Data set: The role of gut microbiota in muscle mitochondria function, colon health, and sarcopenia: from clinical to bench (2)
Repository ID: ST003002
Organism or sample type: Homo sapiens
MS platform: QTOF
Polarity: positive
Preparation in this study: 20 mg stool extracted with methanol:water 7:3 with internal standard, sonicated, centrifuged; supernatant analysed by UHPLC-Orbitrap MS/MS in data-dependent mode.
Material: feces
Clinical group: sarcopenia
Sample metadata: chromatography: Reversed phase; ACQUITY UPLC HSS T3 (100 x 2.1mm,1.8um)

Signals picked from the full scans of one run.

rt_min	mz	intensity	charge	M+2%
3.91	202.144	1.0e3	-	-
3.91	359.713	9.8e2	-	-
3.91	224.126	6.9e2	-	-
3.91	692.403	6.4e2	-	-
3.91	344.217	5.8e2	-	-
3.91	297.130	4.9e2	-	-
3.92	100.076	1.5e3	-	-
3.92	271.079	7.2e2	-	-
3.92	357.236	7.1e2	-	-
3.92	362.192	5.3e2	-	-
3.92	351.200	5.1e2	-	-
3.92	338.967	5.1e2	-	-
3.92	214.108	3.7e2	-	-
3.92	199.095	3.7e2	-	-
3.92	71.953	3.0e2	-	-
3.93	357.145	7.8e2	-	-
3.93	323.184	5.1e2	-	-
3.93	430.233	3.4e2	-	-
3.94	229.191	1.0e3	-	-
3.94	198.113	5.5e2	-	-
3.94	85.065	4.8e2	-	-
3.94	205.101	3.9e2	-	-
3.94	141.040	3.4e2	-	-
3.95	113.060	6.2e2	-	-
3.95	390.733	5.3e2	-	-
3.95	196.097	4.9e2	-	-
3.96	404.201	1.2e3	-	-
3.96	518.316	7.0e2	2	-
3.96	801.385	5.9e2	-	-
3.96	393.211	5.5e2	-	-
3.96	99.044	9.0e2	-	-
3.96	281.174	7.6e2	-	-
3.96	180.102	7.0e2	-	-
3.96	520.795	6.2e2	2	-
3.96	80.948	3.5e2	-	-
3.96	136.922	2.6e2	-	-
3.97	321.170	5.2e2	-	-
3.97	305.184	4.8e2	-	-
3.97	137.060	2.4e2	-	-
3.98	384.205	5.8e2	-	-
3.98	83.086	3.7e2	-	-
3.98	271.153	3.4e2	-	-
3.98	153.091	2.9e2	-	-
3.99	379.248	1.2e3	-	-
3.99	381.727	1.1e3	-	-
3.99	81.070	8.1e2	-	-
3.99	400.136	7.6e2	-	-
3.99	337.165	5.3e2	-	-
3.99	370.735	4.0e2	-	-
3.99	259.201	3.7e2	-	-
3.99	210.113	3.2e2	-	-
3.99	335.146	3.2e2	-	-
4.00	378.154	1.9e3	1	-
4.00	182.081	1.0e3	-	-
4.00	164.070	7.4e2	-	-
4.00	126.091	7.0e2	-	-
4.00	297.168	6.2e2	-	-
4.00	279.158	5.7e2	-	-
4.00	736.430	5.0e2	-	-
4.00	212.129	3.2e2	-	-
4.00	341.195	2.9e2	-	-
4.00	163.112	2.9e2	-	-
4.01	202.050	1.1e3	-	-
4.01	237.059	5.6e2	-	-
4.01	226.144	5.4e2	-	-
4.01	196.033	5.2e2	-	-
4.01	278.036	4.7e2	-	-
4.01	139.075	2.7e2	-	-
4.01	121.102	2.6e2	-	-
4.01	540.330	1.1e3	2	-
4.01	542.808	1.0e3	2	-
4.01	639.281	4.6e2	-	-
4.01	545.286	3.6e2	-	-
4.01	353.156	2.7e2	-	-
4.02	426.215	1.2e3	-	-
4.02	158.117	8.7e2	-	-
4.02	321.174	5.8e2	-	-
4.02	412.745	5.7e2	-	-
4.02	199.133	5.3e2	-	-
4.02	258.170	4.1e2	-	-
4.02	141.090	3.5e2	-	-
4.02	274.165	3.2e2	-	-
4.02	253.104	2.9e2	-	-
4.02	219.137	2.7e2	-	-
4.03	273.167	8.2e2	-	-
4.03	255.159	6.8e2	-	-
4.03	334.165	5.1e2	-	-
4.03	415.224	4.4e2	-	-
4.03	431.724	4.3e2	-	-
4.03	155.070	4.1e2	-	-
4.03	93.070	3.4e2	-	-
4.04	100.076	4.4e2	-	-
4.05	340.211	5.6e2	-	-
4.05	292.189	5.4e2	-	-
4.05	349.249	4.1e2	-	-
4.05	309.129	2.9e2	-	-
4.05	319.154	2.8e2	-	-
4.06	567.298	4.6e2	-	-
4.06	562.343	1.9e3	2	-
4.06	403.739	1.5e3	2	-
4.06	564.820	1.5e3	2	-
4.06	401.261	1.4e3	2	-
4.06	789.442	1.2e3	1	-
4.06	361.118	6.1e2	-	-
4.06	309.178	4.4e2	-	-
4.07	222.076	1.6e3	-	-
4.07	349.118	1.2e3	-	-
4.07	291.112	1.1e3	-	-
4.07	244.028	7.4e2	-	-
4.07	333.124	6.3e2	-	-
4.07	307.108	5.1e2	-	-
4.07	406.218	5.1e2	-	-
4.07	134.060	4.6e2	-	-
4.07	77.039	3.5e2	-	-
4.08	176.070	1.1e3	-	-
4.08	275.118	8.2e2	-	-
4.08	206.081	6.1e2	-	-
4.08	91.055	5.2e2	-	-
4.08	158.060	4.5e2	-	-
4.08	118.066	4.4e2	-	-
4.08	208.060	3.9e2	-	-
4.08	487.254	3.6e2	-	-
4.09	448.228	9.1e2	-	-
4.09	162.055	4.5e2	-	-
4.09	371.215	2.4e2	-	-
4.10	873.464	1.8e3	1	-
4.10	359.158	7.2e2	-	-
4.10	380.200	5.0e2	-	-
4.10	453.736	4.3e2	-	-
4.11	597.325	4.8e2	-	-
4.11	337.172	8.2e2	-	-
4.11	589.311	8.0e2	2	-
4.11	109.101	7.9e2	-	-
4.11	595.330	2.9e2	-	-
4.11	353.157	2.6e2	-	-
4.12	285.132	5.2e2	-	-
4.12	246.065	4.7e2	-	-
4.12	199.133	3.9e2	-	-
4.13	594.820	5.1e2	-	-
4.13	280.155	4.4e2	-	-
4.13	141.091	3.7e2	-	-
4.13	214.108	3.6e2	-	-
4.13	309.130	2.6e2	-	-
4.13	381.188	2.5e2	-	-
4.14	423.275	1.6e3	2	-
4.14	425.753	1.3e3	2	-
4.14	833.467	8.4e2	-	-
4.14	293.136	7.3e2	-	-
4.14	428.231	5.2e2	-	-
4.14	342.227	3.7e2	-	-
4.15	253.105	3.2e2	-	-
4.16	475.750	6.1e2	-	-
4.16	619.311	4.0e2	-	-
4.16	81.033	3.5e2	-	-
4.16	917.489	1.1e3	-	-
4.16	470.241	1.0e3	-	-
4.16	616.833	8.1e2	2	-
4.16	611.825	7.2e2	-	-
4.16	227.127	4.8e2	-	-
4.16	313.162	3.4e2	-	-
4.16	79.055	2.9e2	-	-
4.16	177.948	2.7e2	-	-
4.17	398.149	1.5e3	-	-
4.17	194.118	8.7e2	-	-
4.17	239.163	4.9e2	-	-
4.17	263.126	3.6e2	-	-
4.18	127.075	3.9e2	-	-
4.18	353.206	3.7e2	-	-
4.18	610.342	2.9e2	-	-
4.19	123.080	5.1e2	-	-
4.19	338.967	4.3e2	-	-
4.19	109.064	2.9e2	-	-
4.19	314.195	2.7e2	-	-
4.20	394.216	1.6e3	1	-
4.20	445.288	1.5e3	2	-
4.20	447.765	1.5e3	2	-
4.20	872.539	1.2e3	1	-
4.20	396.231	8.7e2	-	-
4.20	450.243	4.9e2	-	-
4.20	259.939	2.9e2	-	-
4.20	107.086	2.9e2	-	-
4.21	638.846	7.3e2	2	-
4.21	213.148	4.8e2	-	-
4.21	180.103	4.1e2	-	-
4.21	267.157	3.1e2	-	-
4.21	633.337	1.8e3	2	-
4.21	256.964	1.7e3	-	-
4.21	641.324	5.6e2	2	-
4.21	332.206	2.4e2	-	-
4.22	956.560	1.3e3	1	-
4.22	376.259	6.4e2	-	-
4.22	492.253	6.1e2	2	-
4.22	961.515	5.2e2	-	-
4.22	214.987	3.2e2	-	-
4.22	197.153	2.9e2	-	-
4.23	195.138	8.7e2	-	-
4.23	339.187	6.2e2	-	-
4.23	262.981	4.6e2	-	-
4.23	361.172	3.6e2	-	-
4.23	355.179	3.6e2	-	-
